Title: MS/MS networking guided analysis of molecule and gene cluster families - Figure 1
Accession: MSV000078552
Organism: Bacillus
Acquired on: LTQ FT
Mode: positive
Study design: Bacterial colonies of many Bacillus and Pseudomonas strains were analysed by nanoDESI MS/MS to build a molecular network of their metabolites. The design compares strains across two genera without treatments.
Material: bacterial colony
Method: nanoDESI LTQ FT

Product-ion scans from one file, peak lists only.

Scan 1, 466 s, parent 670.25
mz: [347.2781, 507.4033, 509.3532, 588.3906, 625.3444, 651.3031, 652.3749, 653.3739, 660.0764, 660.8495]
i: [0.333, 0.308, 0.937, 0.290, 0.222, 1.000, 0.771, 0.286, 0.457, 0.252]

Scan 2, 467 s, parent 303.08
mz: [171.0901, 213.2436, 244.2361, 245.1548, 284.1978, 285.2151, 286.2054, 287.2159, 293.2009, 293.9557]
i: [0.216, 0.490, 0.232, 0.450, 0.471, 1.000, 0.322, 0.524, 0.390, 0.324]

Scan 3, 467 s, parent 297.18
mz: [104.1219, 136.1426, 166.1007, 237.0966, 278.2221, 279.1995, 280.1382, 288.3111, 289.3073, 290.8670]
i: [1.000, 0.244, 0.172, 0.616, 0.670, 0.666, 0.379, 0.522, 0.234, 0.198]

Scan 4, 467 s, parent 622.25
mz: [324.9338, 494.2693, 507.3405, 577.6129, 579.4606, 603.3250, 604.3238, 605.3414, 612.2010, 613.1619]
i: [0.498, 0.242, 0.208, 0.197, 0.209, 0.977, 1.000, 0.594, 0.872, 0.350]

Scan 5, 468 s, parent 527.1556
mz: [347.0931, 348.1762, 365.1852, 366.2540, 367.2074, 468.1772, 469.1983, 510.1992, 511.2289, 519.7211]
i: [0.496, 0.911, 0.533, 1.000, 0.254, 0.557, 0.241, 0.547, 0.367, 0.215]

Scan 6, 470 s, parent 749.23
mz: [407.1554, 689.1122, 704.4563, 705.4771, 713.4329, 730.3885, 731.3713, 732.3275, 739.1608, 740.1997]
i: [0.403, 0.308, 0.170, 0.192, 0.146, 0.809, 1.000, 0.423, 0.149, 0.199]

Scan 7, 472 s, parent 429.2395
mz: [203.1559, 206.1268, 229.1889, 244.1558, 410.2253, 411.2593, 412.1986, 419.1820, 420.1365, 421.0348]
i: [0.823, 0.280, 0.271, 0.295, 1.000, 0.908, 0.396, 0.620, 0.592, 0.303]

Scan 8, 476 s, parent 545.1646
mz: [398.3006, 413.2183, 416.2476, 429.3301, 432.3164, 526.2209, 527.3019, 528.3040, 535.1554, 536.0420]
i: [0.191, 0.190, 0.258, 0.174, 0.177, 0.689, 1.000, 0.648, 0.614, 0.416]

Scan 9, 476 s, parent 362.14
mz: [140.0864, 215.0713, 230.1978, 246.1766, 272.1818, 343.3000, 344.2655, 345.2770, 352.4296, 353.3931]
i: [0.252, 0.178, 0.227, 0.212, 0.391, 1.000, 0.660, 0.212, 0.354, 0.195]

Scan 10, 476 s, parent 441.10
mz: [229.2272, 230.1628, 270.0996, 327.3143, 381.1570, 422.2708, 423.2782, 424.2609, 431.1481, 432.0518]
i: [0.277, 0.332, 0.346, 0.419, 0.249, 0.874, 1.000, 0.263, 0.678, 0.521]

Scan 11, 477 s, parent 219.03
mz: [129.0869, 132.1259, 148.0670, 155.0934, 173.1616, 175.0744, 176.0312, 200.1466, 201.2207, 202.2083]
i: [0.327, 0.104, 0.199, 0.073, 0.332, 0.419, 0.066, 0.500, 1.000, 0.088]

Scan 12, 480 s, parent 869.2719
mz: [527.3131, 705.2950, 706.2863, 738.4580, 808.1995, 809.2786, 824.5369, 849.5392, 850.4930, 851.3373]
i: [0.211, 0.187, 0.597, 0.186, 0.917, 0.458, 0.176, 0.531, 1.000, 0.551]

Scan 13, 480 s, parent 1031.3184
mz: [705.2637, 706.2980, 850.2904, 867.3715, 868.2877, 869.2955, 970.2605, 971.3224, 1012.3450, 1013.3866]
i: [0.086, 0.147, 0.093, 0.141, 0.376, 0.136, 1.000, 0.394, 0.217, 0.099]

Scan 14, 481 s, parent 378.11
mz: [216.1670, 243.1522, 246.1375, 262.3017, 334.3495, 345.2043, 359.2558, 360.2328, 361.2589, 367.4482]
i: [0.228, 0.407, 0.161, 0.174, 0.182, 0.261, 1.000, 0.791, 0.199, 0.161]

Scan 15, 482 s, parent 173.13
mz: [86.0757, 113.1549, 126.0040, 127.0996, 129.1676, 131.0884, 136.9590, 154.0808, 155.1261, 156.1824]
i: [0.214, 0.105, 0.134, 0.310, 0.108, 0.100, 0.169, 0.259, 1.000, 0.383]

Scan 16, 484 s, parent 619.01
mz: [472.3733, 486.3012, 503.3327, 504.3179, 599.5137, 600.3835, 601.3527, 602.4003, 608.6840, 609.5458]
i: [0.201, 0.198, 0.203, 0.237, 0.287, 1.000, 0.923, 0.248, 0.195, 0.369]

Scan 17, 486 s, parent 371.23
mz: [129.1268, 147.1395, 240.2770, 254.1737, 281.1836, 326.1108, 352.2220, 353.2530, 354.2477, 362.4261]
i: [0.256, 0.450, 0.245, 0.381, 0.201, 0.202, 1.000, 0.719, 0.429, 0.301]

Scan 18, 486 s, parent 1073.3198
mz: [911.3503, 916.3890, 985.7828, 986.4552, 1014.8087, 1028.7123, 1029.4358, 1054.4043, 1055.3295, 1056.0315]
i: [0.439, 0.379, 0.392, 0.359, 0.418, 0.336, 0.516, 1.000, 0.705, 0.410]

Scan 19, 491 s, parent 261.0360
mz: [116.0559, 118.1240, 199.2411, 217.2167, 244.1439, 245.0863, 246.0503, 253.1622, 253.9003, 256.8042]
i: [1.000, 0.309, 0.255, 0.222, 0.976, 0.995, 0.422, 0.292, 0.743, 0.302]

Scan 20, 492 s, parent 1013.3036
mz: [509.2699, 671.2643, 689.3113, 690.3081, 833.3538, 834.3807, 851.2816, 852.3506, 953.3711, 954.3702]
i: [0.357, 0.451, 0.677, 0.279, 0.479, 0.277, 0.902, 0.493, 1.000, 0.645]

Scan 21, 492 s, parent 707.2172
mz: [365.1738, 366.2013, 367.1864, 665.3094, 689.4215, 690.3835, 691.4533, 692.4716, 698.8103, 699.6160]
i: [0.973, 1.000, 0.149, 0.084, 0.092, 0.285, 0.265, 0.177, 0.083, 0.082]

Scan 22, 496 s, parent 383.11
mz: [156.1853, 203.1695, 251.2628, 270.2485, 272.0805, 364.2287, 365.2117, 366.2866, 373.0464, 374.4551]
i: [0.139, 1.000, 0.170, 0.131, 0.141, 0.469, 0.477, 0.206, 0.395, 0.516]

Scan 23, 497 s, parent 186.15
mz: [86.1145, 105.1216, 128.1008, 139.1324, 140.1176, 141.0765, 142.1782, 155.1648, 168.0906, 169.1650]
i: [0.027, 0.073, 0.019, 0.024, 0.020, 0.035, 0.048, 0.020, 0.421, 1.000]

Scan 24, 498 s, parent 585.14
mz: [469.3892, 471.2921, 527.2385, 540.3187, 548.2536, 566.3311, 567.3317, 568.3633, 575.1337, 576.1611]
i: [0.177, 0.300, 0.256, 0.195, 0.195, 1.000, 0.890, 0.313, 0.628, 0.271]

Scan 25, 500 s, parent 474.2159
mz: [245.1160, 246.2526, 263.2830, 360.2724, 438.3011, 455.3218, 456.3283, 457.3832, 464.2734, 465.1050]
i: [0.338, 0.194, 0.172, 0.315, 0.176, 0.504, 1.000, 0.331, 0.267, 0.365]

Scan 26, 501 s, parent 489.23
mz: [229.2492, 261.1710, 357.2962, 374.3066, 375.3542, 470.2553, 471.2812, 472.2397, 479.1457, 480.2470]
i: [0.208, 0.226, 0.230, 0.197, 0.174, 0.720, 1.000, 0.425, 0.525, 0.515]

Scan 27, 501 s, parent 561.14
mz: [397.2766, 413.2516, 414.2775, 432.2468, 445.4762, 542.3619, 543.3409, 544.3654, 551.0575, 552.2063]
i: [0.175, 0.237, 0.193, 0.291, 0.175, 1.000, 0.792, 0.274, 0.405, 0.230]

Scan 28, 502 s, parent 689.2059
mz: [347.2133, 348.2235, 365.2238, 509.2433, 510.2778, 527.1528, 528.2434, 529.2114, 630.3126, 672.4323]
i: [0.290, 0.264, 0.240, 0.362, 0.790, 0.484, 1.000, 0.305, 0.718, 0.299]

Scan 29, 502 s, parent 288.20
mz: [156.1360, 185.0698, 227.1532, 228.2460, 229.1513, 241.1173, 253.2733, 269.2413, 270.2522, 271.2661]
i: [0.099, 1.000, 0.099, 0.108, 0.157, 0.131, 0.084, 0.200, 0.406, 0.713]

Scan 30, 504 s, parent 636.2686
mz: [325.0995, 521.3960, 591.3334, 592.3257, 600.3660, 617.3269, 618.3019, 619.3413, 626.2133, 627.2396]
i: [0.510, 0.184, 0.243, 0.281, 0.236, 0.904, 1.000, 0.531, 0.647, 0.289]

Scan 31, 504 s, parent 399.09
mz: [176.2024, 229.2355, 250.1302, 267.0927, 286.2137, 298.2230, 380.2582, 381.2664, 389.1527, 390.0923]
i: [0.416, 0.431, 1.000, 0.368, 0.524, 0.529, 0.811, 0.867, 0.474, 0.521]

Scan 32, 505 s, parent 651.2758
mz: [509.4871, 522.3367, 535.3902, 536.3589, 537.3962, 632.3999, 633.3054, 634.3234, 641.1740, 642.0930]
i: [0.234, 0.240, 0.291, 0.263, 0.216, 0.992, 1.000, 0.386, 0.540, 0.496]

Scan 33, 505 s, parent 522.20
mz: [180.1104, 375.2672, 393.2825, 478.4615, 503.3083, 504.3726, 505.3405, 512.1127, 513.1509, 514.0258]
i: [0.152, 0.190, 0.170, 0.159, 0.788, 1.000, 0.325, 0.689, 0.504, 0.175]

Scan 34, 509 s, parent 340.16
mz: [158.9747, 208.1995, 227.1914, 249.2681, 251.1888, 295.2477, 296.2632, 321.3010, 322.2946, 323.2573]
i: [0.082, 0.085, 0.064, 0.077, 0.168, 0.060, 0.071, 0.363, 1.000, 0.144]

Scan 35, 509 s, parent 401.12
mz: [229.2590, 230.2248, 270.2800, 288.2907, 382.1961, 383.3059, 384.3499, 391.1291, 392.0601, 392.8313]
i: [0.372, 0.336, 0.379, 0.408, 0.533, 1.000, 0.547, 0.449, 0.740, 0.381]

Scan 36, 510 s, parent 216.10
mz: [84.0502, 116.1580, 117.1434, 157.1163, 170.1310, 187.0843, 197.0920, 198.1273, 199.1247, 200.1753]
i: [1.000, 0.543, 0.032, 0.030, 0.040, 0.029, 0.062, 0.135, 0.138, 0.037]

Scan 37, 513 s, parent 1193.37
mz: [867.2996, 868.3197, 1011.3131, 1012.3552, 1029.3750, 1030.3726, 1031.3962, 1131.3419, 1132.3625, 1133.3744]
i: [0.192, 0.185, 0.128, 0.163, 0.365, 0.476, 0.144, 0.550, 1.000, 0.412]

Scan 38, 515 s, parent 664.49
mz: [523.5176, 524.1250, 527.2887, 541.9809, 543.1713, 645.3193, 646.3605, 647.3220, 654.2325, 655.0869]
i: [0.291, 0.273, 0.566, 0.374, 0.243, 0.846, 1.000, 0.508, 0.273, 0.321]

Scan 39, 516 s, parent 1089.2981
mz: [727.2992, 745.3007, 1003.2532, 1013.3466, 1014.3641, 1029.5591, 1030.6093, 1070.3929, 1071.5308, 1072.4338]
i: [0.381, 0.308, 0.307, 0.307, 0.575, 0.480, 0.366, 0.832, 1.000, 0.325]

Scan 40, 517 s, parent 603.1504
mz: [457.3234, 458.2805, 475.2805, 489.4346, 491.4523, 568.2212, 586.3674, 587.3796, 595.2148, 596.0774]
i: [0.163, 0.161, 0.166, 0.252, 0.181, 0.162, 1.000, 0.652, 0.578, 0.231]

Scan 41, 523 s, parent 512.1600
mz: [365.3000, 383.3382, 396.2466, 398.2376, 399.3124, 493.3124, 494.3525, 495.3370, 501.7303, 502.6924]
i: [0.266, 0.331, 0.443, 0.293, 0.227, 0.748, 1.000, 0.378, 0.229, 0.618]

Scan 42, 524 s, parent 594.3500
mz: [431.3552, 536.6085, 549.4048, 550.4143, 558.3932, 575.3102, 576.2932, 577.2877, 584.2612, 585.1789]
i: [0.181, 0.194, 0.185, 0.186, 0.216, 0.969, 1.000, 0.381, 0.479, 0.579]

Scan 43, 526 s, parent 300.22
mz: [195.0987, 196.1189, 211.1840, 213.1445, 214.1090, 271.1313, 281.1037, 282.2043, 283.0997, 290.2159]
i: [0.431, 0.042, 0.050, 1.000, 0.101, 0.068, 0.068, 0.058, 0.050, 0.039]

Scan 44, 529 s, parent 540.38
mz: [411.3545, 495.2942, 496.2608, 504.2889, 521.4673, 522.3994, 523.4127, 530.1457, 531.2058, 532.1317]
i: [0.280, 0.180, 0.179, 0.191, 0.642, 1.000, 0.426, 0.559, 0.524, 0.217]

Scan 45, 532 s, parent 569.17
mz: [365.2991, 389.1628, 407.2795, 440.3203, 455.2333, 509.2173, 550.2299, 551.3044, 552.3077, 559.1414]
i: [0.358, 0.924, 0.148, 0.126, 0.135, 1.000, 0.495, 0.591, 0.144, 0.291]

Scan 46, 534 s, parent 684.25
mz: [527.2749, 555.4346, 568.3662, 639.2437, 640.3027, 665.2649, 666.3337, 667.3781, 674.1331, 675.0101]
i: [0.191, 0.217, 0.209, 0.328, 0.195, 1.000, 0.890, 0.371, 0.482, 0.261]

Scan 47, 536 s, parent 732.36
mz: [389.0836, 527.2758, 551.2266, 552.2289, 569.3303, 671.3332, 672.3550, 713.4069, 714.4415, 715.3947]
i: [0.419, 0.635, 0.868, 0.303, 0.306, 0.896, 0.349, 1.000, 0.945, 0.598]

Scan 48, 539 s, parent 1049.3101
mz: [544.2950, 803.1543, 887.2723, 1004.2621, 1005.1296, 1030.0601, 1030.6829, 1031.4924, 1032.1370, 1032.9760]
i: [0.479, 0.264, 0.241, 0.250, 0.257, 0.268, 0.471, 1.000, 0.286, 0.470]

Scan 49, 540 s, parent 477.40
mz: [263.2229, 357.0335, 359.3058, 433.1327, 440.2045, 441.2314, 458.2294, 459.2743, 460.1775, 467.6812]
i: [0.170, 0.185, 0.178, 0.157, 0.150, 0.152, 1.000, 0.922, 0.215, 0.647]

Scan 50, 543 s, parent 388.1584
mz: [129.0991, 175.1908, 270.2707, 274.2858, 369.2162, 370.2642, 371.2857, 372.2593, 378.0897, 379.0030]
i: [0.380, 0.467, 0.505, 0.454, 0.842, 1.000, 0.768, 0.371, 0.535, 0.392]

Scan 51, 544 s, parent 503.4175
mz: [357.2334, 371.2645, 372.2184, 375.2688, 387.3434, 389.3719, 467.4232, 484.4366, 485.3575, 486.3133]
i: [0.153, 0.211, 0.175, 0.182, 0.178, 0.293, 0.167, 0.794, 1.000, 0.660]

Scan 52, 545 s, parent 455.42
mz: [229.2167, 244.2598, 341.2571, 436.3169, 437.3051, 438.2622, 439.1650, 445.1039, 446.0550, 447.0318]
i: [0.295, 0.515, 0.343, 0.978, 1.000, 0.671, 0.257, 0.582, 0.701, 0.346]

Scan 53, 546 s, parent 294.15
mz: [118.1344, 140.1597, 175.1814, 247.1942, 249.2787, 275.2070, 276.1793, 277.1880, 284.2234, 285.0001]
i: [0.299, 0.176, 0.146, 0.364, 0.145, 0.795, 1.000, 0.393, 0.454, 0.486]

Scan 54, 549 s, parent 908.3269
mz: [689.2897, 690.3761, 745.5770, 851.5240, 865.4333, 888.4042, 889.4877, 890.5293, 891.5049, 892.5303]
i: [0.907, 0.380, 0.266, 0.263, 0.238, 0.411, 0.642, 1.000, 0.636, 0.505]

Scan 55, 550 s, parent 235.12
mz: [110.0923, 118.0880, 129.1693, 162.1289, 166.1523, 190.1130, 207.1724, 216.2324, 217.2096, 218.1622]
i: [0.930, 0.821, 0.179, 0.958, 1.000, 0.249, 0.584, 0.423, 0.521, 0.213]

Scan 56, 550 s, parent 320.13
mz: [185.0862, 204.2524, 229.1598, 260.2342, 261.1172, 284.2644, 301.2228, 302.2323, 303.2097, 313.3575]
i: [0.343, 0.462, 0.176, 0.162, 0.429, 0.179, 1.000, 0.652, 0.468, 0.156]

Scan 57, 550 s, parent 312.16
mz: [156.1599, 183.1689, 215.2088, 221.1879, 267.2366, 293.2242, 294.2313, 295.3073, 303.2941, 305.2669]
i: [0.149, 0.133, 0.188, 1.000, 0.144, 0.772, 0.581, 0.167, 0.286, 0.155]

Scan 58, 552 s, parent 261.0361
mz: [86.1150, 129.0727, 132.1566, 147.1324, 148.1470, 242.2021, 243.1908, 244.1229, 251.0493, 251.9811]
i: [0.104, 1.000, 0.089, 0.341, 0.229, 0.655, 0.753, 0.198, 0.109, 0.195]

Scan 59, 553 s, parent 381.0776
mz: [159.0946, 249.0684, 296.3005, 362.1732, 363.1507, 364.2265, 371.0421, 371.8831, 373.0799, 374.0068]
i: [0.373, 0.193, 0.287, 1.000, 0.976, 0.414, 0.834, 0.720, 0.622, 0.197]

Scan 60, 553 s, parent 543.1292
mz: [321.2458, 381.3145, 415.3773, 428.3411, 524.4423, 525.3737, 526.4043, 533.2103, 534.0434, 534.7777]
i: [0.379, 0.441, 0.310, 0.321, 0.933, 1.000, 0.590, 0.700, 0.658, 0.420]

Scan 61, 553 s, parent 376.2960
mz: [147.1173, 243.1411, 245.2354, 264.2925, 285.2570, 357.2241, 358.2539, 359.2370, 366.1754, 366.9744]
i: [0.298, 0.215, 0.262, 0.335, 0.276, 1.000, 0.850, 0.412, 0.323, 0.371]

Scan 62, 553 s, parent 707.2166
mz: [366.4024, 543.2399, 645.2613, 661.3052, 685.3911, 686.3643, 687.3506, 688.3672, 694.5806, 695.6954]
i: [0.244, 0.356, 0.300, 0.223, 0.533, 1.000, 0.922, 0.477, 0.405, 0.345]

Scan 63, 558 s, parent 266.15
mz: [120.1070, 122.1638, 144.0775, 205.0382, 206.1951, 219.0508, 220.2286, 221.2056, 247.1198, 248.1602]
i: [0.239, 0.488, 0.329, 0.483, 0.245, 0.209, 0.178, 0.172, 0.458, 1.000]

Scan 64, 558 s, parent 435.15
mz: [263.2398, 264.3113, 344.2459, 345.3585, 353.2640, 416.2722, 417.2683, 418.2638, 424.7675, 426.5145]
i: [0.251, 0.325, 0.348, 1.000, 0.524, 0.704, 0.640, 0.481, 0.250, 0.619]

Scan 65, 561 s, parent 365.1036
mz: [185.1750, 203.1649, 204.1823, 305.1732, 306.1512, 335.2545, 347.1030, 348.1889, 355.1120, 356.0453]
i: [0.093, 1.000, 0.071, 0.750, 0.093, 0.031, 0.863, 0.114, 0.035, 0.061]

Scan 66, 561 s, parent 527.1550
mz: [305.2223, 347.1767, 348.2863, 365.1650, 366.2661, 467.2262, 468.3182, 508.4873, 509.2939, 510.3333]
i: [0.055, 0.877, 0.138, 1.000, 0.111, 0.549, 0.069, 0.055, 0.238, 0.088]

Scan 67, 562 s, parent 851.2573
mz: [347.1846, 509.2573, 527.2336, 671.2534, 689.2910, 690.2926, 731.2245, 791.2628, 792.2820, 833.4069]
i: [0.178, 0.560, 0.607, 0.647, 1.000, 0.152, 0.095, 0.933, 0.172, 0.121]

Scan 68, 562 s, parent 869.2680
mz: [543.2324, 687.0075, 705.1750, 807.2090, 808.3700, 822.3217, 830.2693, 847.5145, 848.6378, 849.4889]
i: [0.232, 0.242, 0.780, 0.799, 0.402, 0.308, 0.195, 0.474, 1.000, 0.573]

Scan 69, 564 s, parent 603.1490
mz: [471.3152, 474.3789, 487.3683, 528.3336, 567.4584, 584.3478, 585.3697, 586.3591, 592.7798, 593.5815]
i: [0.210, 0.234, 0.275, 0.195, 0.298, 1.000, 0.905, 0.363, 0.229, 0.435]

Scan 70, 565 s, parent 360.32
mz: [129.1138, 147.1327, 213.1447, 228.1594, 229.1334, 324.6508, 325.2552, 341.2154, 342.2301, 343.1997]
i: [0.696, 0.708, 0.645, 0.520, 0.393, 0.538, 0.910, 0.490, 0.919, 1.000]

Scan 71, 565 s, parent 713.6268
mz: [527.2061, 592.1447, 597.5065, 599.5302, 668.4511, 669.3544, 694.2996, 695.3184, 696.4038, 703.1804]
i: [0.385, 0.281, 0.252, 0.206, 0.265, 0.200, 1.000, 0.744, 0.304, 0.236]

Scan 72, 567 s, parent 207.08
mz: [86.1234, 105.0976, 147.0098, 162.1755, 172.0795, 178.9506, 188.0770, 189.1270, 190.1743, 198.1563]
i: [0.019, 0.154, 0.023, 0.025, 0.018, 0.033, 0.098, 1.000, 0.106, 0.045]

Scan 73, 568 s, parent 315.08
mz: [136.1748, 185.2226, 217.2566, 229.1613, 296.2220, 297.2188, 298.2659, 305.1230, 306.0384, 306.9719]
i: [0.131, 0.165, 0.144, 0.165, 1.000, 0.692, 0.585, 0.314, 0.879, 0.570]

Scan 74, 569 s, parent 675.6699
mz: [528.1700, 546.3563, 557.3683, 559.4620, 656.3661, 657.4268, 658.4735, 659.4387, 665.2315, 666.2382]
i: [0.222, 0.238, 0.243, 0.262, 0.771, 1.000, 0.885, 0.221, 0.441, 0.281]

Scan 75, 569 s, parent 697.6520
mz: [445.1823, 527.1832, 528.3113, 565.1892, 653.5139, 678.3817, 679.3979, 680.3285, 687.2206, 688.4120]
i: [0.177, 1.000, 0.235, 0.144, 0.136, 0.530, 0.570, 0.335, 0.265, 0.188]

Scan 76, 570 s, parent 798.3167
mz: [325.0906, 669.3380, 753.4583, 754.3953, 762.4058, 779.4413, 780.4202, 781.3123, 788.2260, 789.0828]
i: [0.274, 0.164, 0.174, 0.295, 0.156, 1.000, 0.981, 0.610, 0.311, 0.154]

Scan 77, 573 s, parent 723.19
mz: [593.3442, 594.4010, 607.5378, 678.4231, 679.3566, 704.3115, 705.3003, 706.3785, 713.1802, 714.1147]
i: [0.162, 0.265, 0.171, 0.263, 0.203, 0.928, 1.000, 0.355, 0.264, 0.248]

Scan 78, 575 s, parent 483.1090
mz: [354.1570, 367.3153, 369.2268, 438.2903, 439.3430, 464.2319, 465.2682, 466.3444, 473.1243, 474.0479]
i: [0.215, 0.147, 0.233, 0.225, 0.160, 0.947, 1.000, 0.253, 0.507, 0.588]

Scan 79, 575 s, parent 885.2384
mz: [543.2242, 551.6125, 689.1636, 769.3621, 840.3794, 841.3890, 865.4738, 866.3231, 867.3861, 868.4144]
i: [0.302, 0.198, 0.192, 0.193, 0.207, 0.237, 0.317, 0.739, 1.000, 0.510]

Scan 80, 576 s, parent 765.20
mz: [650.3876, 689.1737, 690.2872, 720.3650, 721.4614, 728.3958, 746.3518, 747.4268, 748.4094, 755.1965]
i: [0.237, 0.462, 0.249, 0.242, 0.339, 0.213, 1.000, 0.961, 0.308, 0.234]

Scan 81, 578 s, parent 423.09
mz: [338.2901, 339.3714, 365.1202, 368.2636, 386.2688, 387.2716, 404.2813, 405.2642, 413.2083, 414.1903]
i: [0.327, 0.104, 0.173, 0.129, 0.262, 0.113, 1.000, 0.551, 0.288, 0.261]

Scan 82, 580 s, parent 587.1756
mz: [359.3519, 365.2618, 471.3410, 472.3423, 527.2701, 568.3052, 569.3713, 570.3420, 577.1888, 578.2251]
i: [0.196, 0.329, 0.215, 0.244, 0.181, 0.631, 1.000, 0.281, 0.306, 0.382]

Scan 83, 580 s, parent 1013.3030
mz: [509.2595, 527.2468, 671.2964, 689.2933, 833.2902, 834.3810, 851.2928, 852.3043, 953.3237, 954.3561]
i: [0.367, 0.237, 0.506, 0.706, 0.535, 0.175, 0.944, 0.258, 1.000, 0.316]

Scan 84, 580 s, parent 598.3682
mz: [426.4301, 469.2391, 482.4147, 516.0192, 553.3823, 579.2974, 580.2810, 581.2745, 588.3073, 589.0800]
i: [0.237, 0.199, 0.225, 0.202, 0.231, 0.768, 1.000, 0.333, 0.258, 0.371]

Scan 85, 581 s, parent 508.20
mz: [166.1616, 311.3223, 345.3149, 347.2303, 426.1632, 489.2624, 490.2727, 491.3064, 498.5475, 499.5361]
i: [0.533, 0.272, 0.239, 1.000, 0.249, 0.519, 0.514, 0.279, 0.376, 0.334]

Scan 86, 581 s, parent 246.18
mz: [84.1034, 112.0509, 146.1935, 171.1180, 172.1951, 175.2143, 185.1861, 189.1791, 227.2822, 229.1759]
i: [0.039, 0.097, 0.315, 0.037, 0.048, 0.037, 0.072, 0.097, 0.084, 1.000]

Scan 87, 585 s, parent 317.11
mz: [129.1599, 147.1773, 185.0148, 196.1222, 227.1559, 298.1788, 299.1855, 300.1046, 307.1390, 307.9980]
i: [0.509, 0.772, 0.354, 0.302, 0.300, 0.854, 0.646, 0.397, 0.527, 1.000]

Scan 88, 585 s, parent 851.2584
mz: [509.3152, 510.2995, 527.2822, 528.2559, 671.3319, 672.2698, 689.2534, 690.2621, 792.2849, 793.2870]
i: [0.307, 0.341, 0.299, 0.420, 0.170, 0.608, 0.245, 0.932, 1.000, 0.177]

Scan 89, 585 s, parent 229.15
mz: [114.1516, 116.0137, 168.1688, 169.1187, 175.2245, 183.1079, 184.0969, 211.1044, 212.1348, 213.1758]
i: [0.044, 1.000, 0.035, 0.109, 0.026, 0.107, 0.058, 0.631, 0.132, 0.042]

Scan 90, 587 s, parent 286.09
mz: [185.1469, 212.2602, 227.1936, 240.1700, 251.2771, 257.2420, 267.1434, 268.1927, 269.3028, 276.8348]
i: [0.232, 0.209, 0.194, 0.191, 0.227, 0.343, 0.673, 1.000, 0.476, 0.198]

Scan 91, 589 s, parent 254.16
mz: [166.1891, 194.1288, 195.2006, 196.1496, 212.2375, 225.1684, 235.1273, 236.1596, 237.2181, 244.3036]
i: [0.028, 0.772, 1.000, 0.018, 0.034, 0.018, 0.042, 0.070, 0.393, 0.020]

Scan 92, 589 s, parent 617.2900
mz: [485.3720, 557.1592, 558.2469, 573.3159, 598.3488, 599.3488, 600.3345, 607.1622, 607.9500, 608.5649]
i: [0.198, 0.542, 0.245, 0.209, 1.000, 0.920, 0.473, 0.405, 0.234, 0.211]

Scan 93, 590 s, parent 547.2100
mz: [399.3209, 400.3188, 427.4621, 435.4421, 511.3356, 528.2750, 529.2889, 530.2833, 537.0997, 538.1444]
i: [0.199, 0.177, 0.193, 0.192, 0.179, 0.930, 1.000, 0.338, 0.544, 0.506]

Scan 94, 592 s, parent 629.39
mz: [482.2760, 513.3647, 514.3717, 516.4081, 570.5427, 610.3500, 611.3745, 612.3872, 619.2448, 620.1807]
i: [0.256, 0.315, 0.241, 0.415, 0.288, 0.948, 1.000, 0.460, 0.652, 0.367]

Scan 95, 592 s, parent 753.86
mz: [429.2218, 593.2449, 607.3181, 709.3751, 710.4026, 734.5070, 735.4363, 736.4313, 737.5577, 744.7592]
i: [0.456, 0.184, 0.216, 0.310, 0.243, 0.308, 0.738, 1.000, 0.314, 0.304]

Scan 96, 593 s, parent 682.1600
mz: [453.4746, 527.2831, 528.3459, 567.4172, 638.3239, 663.3746, 664.3443, 665.4744, 671.9308, 672.9911]
i: [0.201, 0.397, 0.215, 0.238, 0.214, 0.896, 1.000, 0.515, 0.306, 0.365]

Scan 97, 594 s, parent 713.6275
mz: [429.2250, 527.2353, 558.2469, 599.4246, 671.3894, 684.0201, 696.3704, 697.4480, 698.4233, 705.6174]
i: [0.316, 0.575, 0.198, 0.292, 0.400, 0.194, 1.000, 0.972, 0.281, 0.422]

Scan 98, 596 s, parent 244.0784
mz: [86.0703, 129.1593, 155.1889, 198.1986, 209.0848, 225.1611, 226.1765, 227.2803, 234.8967, 235.9537]
i: [0.093, 0.107, 0.064, 0.101, 0.133, 0.259, 1.000, 0.464, 0.105, 0.260]

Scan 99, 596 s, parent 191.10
mz: [116.0654, 120.1588, 144.1083, 146.0799, 147.1755, 150.1405, 172.1857, 173.1232, 174.0290, 175.0723]
i: [0.051, 0.122, 0.228, 0.054, 0.193, 0.107, 0.337, 1.000, 0.340, 0.067]

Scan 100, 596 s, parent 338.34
mz: [175.0783, 198.1394, 226.2412, 257.1523, 303.3500, 319.1580, 320.1699, 321.2938, 322.3240, 328.6663]
i: [0.090, 0.061, 0.062, 0.074, 0.615, 0.143, 0.173, 1.000, 0.073, 0.129]

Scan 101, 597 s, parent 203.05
mz: [132.1674, 143.0936, 156.1521, 157.1852, 158.1749, 175.1261, 184.2392, 185.1513, 186.2213, 192.0195]
i: [0.748, 0.287, 0.271, 0.603, 0.354, 0.253, 0.235, 1.000, 0.247, 0.182]

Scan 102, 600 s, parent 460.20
mz: [245.2066, 345.3745, 346.2098, 402.4867, 424.2740, 441.3083, 442.2831, 443.3228, 450.1335, 451.0410]
i: [0.313, 0.203, 0.206, 0.793, 0.262, 1.000, 0.999, 0.387, 0.518, 0.667]

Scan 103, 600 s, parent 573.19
mz: [383.2184, 401.1798, 469.1589, 487.1707, 554.2955, 555.3896, 556.4133, 562.8894, 563.7289, 564.6956]
i: [0.208, 0.360, 0.329, 0.407, 0.616, 1.000, 0.311, 0.217, 0.311, 0.177]

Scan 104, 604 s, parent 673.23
mz: [347.1938, 348.2513, 509.1931, 510.3340, 511.2422, 628.3720, 654.2934, 655.3246, 656.2838, 663.0551]
i: [0.259, 0.301, 0.378, 1.000, 0.200, 0.206, 0.617, 0.476, 0.423, 0.316]

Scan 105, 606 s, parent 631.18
mz: [484.3879, 499.3928, 502.4281, 515.3729, 516.4296, 612.3253, 613.3717, 614.3627, 620.8425, 621.6879]
i: [0.226, 0.244, 0.215, 0.337, 0.232, 0.858, 1.000, 0.552, 0.233, 0.335]

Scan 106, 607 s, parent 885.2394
mz: [543.3121, 544.1525, 772.4243, 842.5413, 843.4803, 867.3240, 868.3412, 869.3519, 870.3839, 876.8933]
i: [0.220, 0.276, 0.306, 0.300, 0.218, 0.476, 0.895, 1.000, 0.776, 0.186]

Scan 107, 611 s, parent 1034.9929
mz: [689.4902, 885.0206, 905.5500, 915.1498, 991.1656, 1003.6366, 1015.1116, 1016.0282, 1016.9592, 1017.7096]
i: [0.234, 0.292, 0.312, 0.353, 0.526, 0.318, 0.358, 0.607, 1.000, 0.431]

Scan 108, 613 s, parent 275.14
mz: [129.1729, 147.0306, 158.1537, 175.1519, 215.2221, 256.1393, 257.1267, 258.1161, 259.2694, 266.2139]
i: [0.176, 0.170, 0.197, 0.763, 0.267, 0.559, 1.000, 0.258, 0.201, 0.183]

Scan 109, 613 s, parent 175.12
mz: [112.1397, 114.0849, 115.1296, 116.0865, 118.1581, 129.1387, 130.1409, 140.1803, 157.0824, 158.0821]
i: [0.082, 0.050, 0.081, 0.491, 0.019, 0.092, 0.371, 0.029, 1.000, 0.954]

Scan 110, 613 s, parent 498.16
mz: [269.1801, 366.2736, 369.2410, 383.2688, 453.3419, 479.3111, 480.2632, 481.2503, 488.1525, 489.0002]
i: [0.287, 0.305, 0.233, 0.211, 0.242, 1.000, 0.784, 0.261, 0.674, 0.327]

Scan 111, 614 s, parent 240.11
mz: [182.1654, 193.1199, 194.1845, 195.1486, 196.1676, 205.0575, 209.1674, 221.1400, 222.2465, 223.1461]
i: [0.307, 0.873, 0.229, 0.990, 0.202, 0.336, 0.195, 1.000, 0.698, 0.513]

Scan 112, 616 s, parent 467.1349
mz: [338.2656, 347.2986, 406.1446, 407.2274, 422.2866, 448.2556, 449.3414, 450.2482, 457.0875, 458.0423]
i: [0.259, 0.170, 0.181, 0.217, 0.169, 0.767, 0.716, 0.175, 1.000, 0.287]

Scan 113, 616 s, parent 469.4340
mz: [322.2430, 339.3988, 340.2551, 355.1938, 424.3172, 425.3137, 450.3168, 451.2857, 452.2604, 460.5059]
i: [0.161, 0.161, 0.195, 0.227, 0.172, 0.216, 0.684, 1.000, 0.473, 0.526]

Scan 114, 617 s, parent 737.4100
mz: [608.3705, 693.4047, 694.3445, 702.4783, 706.2616, 718.3246, 719.2838, 720.2703, 721.4303, 728.2058]
i: [0.447, 0.348, 0.193, 0.189, 0.193, 0.614, 0.861, 1.000, 0.226, 0.385]

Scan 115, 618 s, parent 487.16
mz: [245.2755, 371.2827, 372.3522, 383.1306, 401.2210, 468.2715, 469.2844, 470.3236, 477.0399, 477.9424]
i: [0.312, 0.531, 0.315, 0.255, 0.248, 1.000, 0.852, 0.436, 0.572, 0.399]

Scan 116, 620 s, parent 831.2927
mz: [469.1929, 555.3142, 573.1827, 641.2717, 659.3046, 727.2892, 745.3152, 812.4453, 813.4672, 814.6183]
i: [0.379, 0.616, 0.458, 0.516, 0.452, 0.562, 0.415, 0.680, 1.000, 0.492]

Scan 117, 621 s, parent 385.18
mz: [213.1434, 229.2847, 281.2545, 294.1096, 299.1850, 366.2240, 367.2406, 368.1818, 375.1400, 375.9966]
i: [0.611, 0.306, 1.000, 0.275, 0.821, 0.570, 0.521, 0.279, 0.281, 0.281]

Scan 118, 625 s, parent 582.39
mz: [450.1773, 453.2096, 466.3144, 468.2410, 537.3364, 563.3515, 564.3513, 565.4221, 572.6552, 573.5184]
i: [0.158, 0.163, 0.179, 0.181, 0.181, 1.000, 0.713, 0.340, 0.615, 0.186]
